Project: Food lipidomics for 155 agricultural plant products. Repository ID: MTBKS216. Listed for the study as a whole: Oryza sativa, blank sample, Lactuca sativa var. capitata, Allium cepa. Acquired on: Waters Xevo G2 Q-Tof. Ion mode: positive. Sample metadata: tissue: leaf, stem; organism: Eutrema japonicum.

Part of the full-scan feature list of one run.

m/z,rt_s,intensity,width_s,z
147.931,90,8.1e2,7,-
199.161,90,3.4e2,2,-
188.958,90,7.9e2,3,-
277.218,91,5.9e2,2,-
279.097,91,2.8e2,2,-
543.368,91,3.5e2,4,-
160.073,91,3.4e2,5,-
532.340,92,6.6e2,2,-
215.176,92,7.1e2,2,-
149.023,92,4.7e2,2,-
301.210,93,4.0e2,5,-
197.002,93,4.2e2,2,-
319.295,93,3.0e2,2,-
409.269,94,5.0e2,1,-
144.981,94,4.0e2,2,-
361.925,94,5.6e2,3,-
602.417,94,4.0e2,1,-
182.985,94,3.0e2,3,-
261.220,94,3.2e2,2,-
149.026,95,3.5e2,2,-
207.164,95,3.1e2,2,-
532.358,95,4.5e2,4,-
363.934,95,4.0e2,6,-
532.341,95,9.6e2,1,-
354.271,95,6.5e2,2,-
149.934,95,6.0e2,1,-
538.310,95,5.4e2,2,-
316.279,95,4.7e2,1,-
546.362,95,2.9e2,2,-
520.342,96,5.1e2,6,-
199.175,96,3.0e2,2,-
171.148,96,6.5e2,6,-
149.931,96,6.2e2,2,-
261.222,96,2.8e2,1,-
170.131,97,5.1e2,6,-
537.306,97,4.4e2,5,-
169.131,97,5.8e2,1,-
601.423,97,3.6e2,1,-
342.307,97,3.3e2,2,-
190.958,98,7.2e2,7,-
329.159,99,5.6e2,4,-
403.223,99,4.7e2,2,-
167.105,99,3.4e2,2,-
199.170,100,6.3e2,5,-
233.015,100,4.7e2,2,-
284.328,100,3.2e2,1,-
182.983,100,2.9e2,2,-
227.200,100,2.8e2,5,-
170.128,101,7.4e2,2,-
403.231,101,6.2e2,2,1
128.106,101,3.7e2,2,-
147.929,101,6.3e2,2,-
279.165,101,2.9e2,2,-
573.247,101,7.1e2,2,-
196.999,101,4.3e2,3,-
602.434,101,3.4e2,3,-
573.229,102,3.7e2,2,-
129.104,102,3.6e2,2,-
160.078,102,6.6e2,2,-
343.306,102,4.4e2,1,-
149.928,103,1.1e3,1,-
520.337,103,1.0e3,3,1
618.430,103,3.3e2,2,-
601.423,103,3.2e2,3,-
409.272,103,7.6e2,5,-
300.290,103,7.2e2,4,-
672.425,103,4.1e2,2,-
538.351,104,2.8e2,2,-
538.341,104,4.0e2,3,-
147.932,105,8.7e2,13,-
326.377,105,5.6e2,3,-
197.001,105,4.8e2,5,-
300.295,105,4.2e2,3,-
478.302,105,4.0e2,2,-
190.961,105,7.1e2,6,-
263.029,105,6.1e2,2,-
391.284,105,3.8e2,2,-
650.389,105,3.7e2,2,-
694.415,105,6.1e2,2,-
182.988,105,4.4e2,4,-
190.957,106,5.7e2,2,-
149.026,106,3.0e2,4,-
170.130,106,8.9e2,3,-
263.034,107,3.9e2,1,-
274.154,107,7.1e2,2,-
188.958,107,7.6e2,12,-
672.411,107,6.0e2,2,-
169.132,107,2.8e2,4,-
620.409,107,4.6e2,4,-
603.418,107,3.3e2,1,-
409.346,108,5.7e2,4,-
199.167,108,4.8e2,4,-
606.348,108,3.7e2,5,-
322.276,108,3.2e2,2,-
532.366,108,6.5e2,2,-
207.159,109,4.4e2,1,-
602.427,109,3.9e2,2,-
533.355,109,3.8e2,1,-
519.351,109,3.0e2,2,-
174.128,109,9.7e2,4,-
149.932,109,1.0e3,7,-
424.327,109,3.3e2,1,-
532.346,110,1.1e3,2,-
409.331,110,4.4e2,2,-
391.339,110,3.6e2,1,-
603.408,110,3.6e2,2,-
562.322,110,3.3e2,2,-
574.365,110,8.9e2,2,-
615.397,110,4.3e2,2,-
391.286,110,4.2e2,3,-
427.350,110,4.1e2,2,-
546.352,110,1.1e3,2,-
160.075,110,3.4e2,4,-
228.233,111,1.3e3,4,-
170.127,111,6.5e2,3,-
547.353,111,5.4e2,1,-
601.435,111,2.8e2,3,-
190.957,112,6.6e2,5,-
170.130,112,6.5e2,2,-
125.104,112,3.2e2,1,-
326.381,112,2.8e2,2,-
147.930,113,1.0e3,5,-
188.958,113,1.1e3,2,-
149.019,114,3.2e2,4,-
199.171,114,2.9e2,4,-
618.431,114,4.6e2,3,-
129.103,114,3.4e2,2,-
672.417,114,3.7e2,4,-
171.147,115,6.3e2,4,-
602.425,115,3.8e2,2,-
459.165,116,4.5e2,2,-
454.288,116,9.2e2,3,-
615.232,116,8.4e2,2,-
190.961,116,5.4e2,4,-
580.253,117,3.8e2,2,-
579.252,117,5.7e2,1,-
197.000,117,4.9e2,6,-
319.287,117,3.3e2,3,-
393.284,117,8.6e2,2,-
289.272,117,3.4e2,4,-
601.422,117,6.9e2,3,-
614.223,117,4.0e2,2,-
139.122,117,3.3e2,2,-
459.171,117,3.2e2,2,-
300.287,118,3.9e2,8,-
199.174,118,3.5e2,6,-
393.279,118,1.3e3,3,-
461.166,119,7.9e2,4,-
391.223,119,5.6e2,5,-
163.149,119,5.3e2,4,-
170.133,119,5.2e2,5,-
392.277,119,4.3e2,5,-
149.136,119,3.2e2,3,-
523.349,120,8.9e2,4,-
384.312,120,6.7e2,4,-
279.237,120,4.8e2,4,-
1044.558,120,4.3e2,3,1
177.166,120,4.3e2,4,-
583.424,120,3.1e2,5,-
151.124,120,3.0e2,3,-
585.426,121,3.6e2,4,-
149.025,122,5.9e2,5,-
481.302,122,5.4e2,2,-
480.307,122,7.5e2,3,-
237.117,122,5.1e2,2,-
480.315,123,5.3e2,4,-
315.260,123,4.1e2,2,-
125.105,123,2.8e2,3,-
149.932,123,8.3e2,6,-
620.443,123,4.0e2,2,-
391.284,123,3.3e2,3,-
524.339,123,2.9e2,2,-
149.929,123,7.6e2,2,-
147.932,123,5.7e2,1,-
188.957,123,4.5e2,2,-
147.937,124,3.8e2,2,-
601.419,124,7.1e2,5,-
593.271,124,3.8e2,1,-
149.029,125,6.4e2,1,-
190.964,125,5.1e2,1,-
600.418,125,3.2e2,2,-
149.936,125,6.5e2,6,-
207.164,125,2.9e2,3,-
496.334,125,7.0e2,1,-
602.423,125,4.1e2,1,-
199.174,125,3.4e2,2,-
812.496,125,3.0e2,3,1
286.227,125,5.1e2,1,-
523.365,125,4.4e2,3,-
259.205,125,2.8e2,2,-
285.223,126,1.3e3,2,-
551.271,126,5.2e2,1,-
812.508,126,4.5e2,2,-
391.281,126,2.9e2,2,-
601.424,126,7.1e2,4,-
170.131,126,5.3e2,4,-
600.402,126,3.2e2,3,-
700.450,126,6.8e2,5,-
619.442,126,4.8e2,2,-
207.158,126,3.4e2,2,-
